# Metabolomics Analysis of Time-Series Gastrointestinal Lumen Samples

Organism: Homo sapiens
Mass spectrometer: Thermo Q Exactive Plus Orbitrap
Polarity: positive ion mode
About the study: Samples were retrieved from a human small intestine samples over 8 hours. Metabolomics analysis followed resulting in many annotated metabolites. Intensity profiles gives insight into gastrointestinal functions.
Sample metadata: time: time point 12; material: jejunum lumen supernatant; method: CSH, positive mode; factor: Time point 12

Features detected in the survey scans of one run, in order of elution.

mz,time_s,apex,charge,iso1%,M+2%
721.564,357,3.1e5,1,45,-
438.350,357,2.4e5,-,-,-
582.596,357,2.3e5,1,46,-
515.415,357,2.3e5,-,-,-
624.643,357,2.2e5,1,47,-
864.574,357,2.1e5,1,65,-
315.211,357,1.6e5,-,-,-
225.197,357,1.4e5,-,-,-
850.573,357,1.3e5,-,-,-
537.538,357,5.6e5,1,32,-
139.124,357,5.4e5,-,-,-
274.275,357,3.2e5,-,-,-
540.538,357,2.8e5,-,-,-
638.659,357,1.7e5,1,27,-
298.276,357,1.4e5,-,-,-
970.578,357,1.3e5,-,-,-
668.622,357,1.3e5,-,-,-
559.520,357,1.3e5,1,33,-
562.520,358,1.3e5,-,-,-
180.160,358,1.4e5,-,-,-
214.116,358,1.2e5,-,-,-
214.147,359,7.3e5,1,12,-
214.037,359,3.2e5,-,-,-
214.071,359,3.1e5,-,-,-
187.062,359,3.1e5,-,-,-
429.242,359,5.6e5,1,29,-
320.258,359,2.9e5,-,-,-
200.193,359,1.5e5,-,-,-
362.928,360,4.5e5,-,-,-
430.915,360,3.9e5,-,-,-
678.570,360,3.2e5,1,45,-
198.178,360,3.0e5,-,-,-
318.242,360,2.0e5,-,-,-
540.892,360,1.9e5,-,-,-
225.210,360,1.8e5,-,-,-
239.226,360,1.3e5,-,-,-
144.175,360,1.2e5,-,-,-
639.499,360,5.6e5,1,44,-
288.923,360,4.1e5,-,-,-
216.924,360,3.5e5,-,-,-
